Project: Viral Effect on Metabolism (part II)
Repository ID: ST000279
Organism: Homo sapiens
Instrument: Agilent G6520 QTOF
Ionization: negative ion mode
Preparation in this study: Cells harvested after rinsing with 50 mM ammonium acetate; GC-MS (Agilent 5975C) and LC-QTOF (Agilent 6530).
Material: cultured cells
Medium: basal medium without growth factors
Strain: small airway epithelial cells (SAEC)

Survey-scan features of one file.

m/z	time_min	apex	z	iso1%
322.047	15.74	5.1e3	-	-
230.990	15.74	3.9e3	-	-
624.984	15.74	2.7e3	-	-
417.271	15.74	2.4e3	-	-
156.955	15.77	2.9e3	-	-
307.079	15.77	2.3e3	-	-
194.983	15.79	2.4e3	-	-
664.117	15.80	4.0e3	1	36
287.228	15.80	3.1e3	-	-
225.079	15.80	2.4e3	-	-
295.183	15.80	2.2e3	-	-
515.290	15.80	1.9e3	-	-
511.292	15.80	1.8e3	-	-
447.063	15.82	5.0e3	1	20
271.024	15.82	2.9e3	-	-
315.218	15.82	2.4e3	-	-
215.038	15.84	2.1e3	-	-
415.277	15.84	1.9e3	-	-
477.325	15.84	1.7e3	-	-
287.231	15.85	2.3e3	-	-
195.033	15.85	1.8e3	-	-
624.406	15.87	2.3e3	-	-
234.050	15.87	1.7e3	-	-
249.021	15.89	4.7e3	-	-
269.046	15.89	1.8e3	-	-
134.048	15.92	2.2e3	-	-
345.001	15.92	1.9e3	-	-
384.011	15.97	3.7e3	1	30
390.020	15.97	1.7e3	-	-
120.035	16.00	3.1e3	-	-
354.044	16.02	3.7e3	-	-
202.977	16.07	5.1e3	-	-
143.013	16.09	3.4e3	-	-
226.995	16.09	2.3e3	-	-
194.981	16.10	2.3e3	-	-
269.042	16.10	1.8e3	-	-
418.254	16.10	1.8e3	-	-
198.960	16.12	1.9e3	-	-
156.955	16.14	2.5e3	-	-
215.036	16.17	1.9e3	-	-
462.288	16.17	1.9e3	-	-
583.349	16.19	1.8e3	-	-
423.275	16.22	2.5e3	-	-
315.217	16.24	2.7e3	-	-
188.941	16.25	4.9e3	-	-
588.075	16.27	4.7e3	1	22
499.279	16.27	2.0e3	-	-
215.039	16.27	1.7e3	-	-
249.019	16.29	4.3e3	-	-
194.984	16.29	2.5e3	-	-
271.022	16.29	2.4e3	-	-
423.326	16.29	1.9e3	-	-
334.257	16.29	1.8e3	-	-
299.221	16.29	1.7e3	-	-
604.070	16.30	4.4e3	1	25
325.189	16.32	2.1e3	-	-
341.196	16.32	2.0e3	-	-
271.028	16.34	2.5e3	-	-
341.194	16.34	2.3e3	-	-
417.272	16.34	2.2e3	-	-
445.293	16.34	2.0e3	-	-
511.285	16.34	1.8e3	-	-
230.991	16.40	3.8e3	-	-
196.932	16.42	2.9e3	-	-
303.219	16.42	2.6e3	-	-
198.918	16.42	1.8e3	-	-
291.033	16.44	4.6e3	1	17
234.916	16.44	3.4e3	-	-
295.001	16.44	3.2e3	-	-
78.961	16.45	4.3e3	-	-
531.273	16.45	3.8e3	1	44
216.927	16.45	3.2e3	-	-
305.050	16.45	2.8e3	-	-
327.028	16.45	2.4e3	-	-
96.971	16.45	2.3e3	-	-
214.937	16.45	2.2e3	-	-
549.284	16.45	1.8e3	-	-
256.900	16.47	2.5e3	-	-
118.954	16.49	3.0e3	-	-
225.079	16.49	2.2e3	-	-
553.255	16.49	2.1e3	-	-
395.179	16.49	1.7e3	-	-
156.950	16.55	3.5e3	-	-
181.003	16.55	3.3e3	-	-
583.356	16.57	2.0e3	-	-
317.060	16.60	3.5e3	-	-
649.101	16.62	5.3e3	1	33
671.081	16.62	3.6e3	-	-
339.037	16.62	2.1e3	-	-
485.260	16.62	1.8e3	-	-
272.088	16.62	1.8e3	-	-
237.095	16.62	1.8e3	-	-
655.109	16.64	4.3e3	1	31
463.288	16.64	2.9e3	-	-
178.986	16.64	2.0e3	-	-
198.963	16.65	1.8e3	-	-
375.185	16.67	3.1e3	-	-
287.227	16.67	3.0e3	-	-
253.218	16.69	1.9e3	-	-
188.980	16.70	2.1e3	-	-
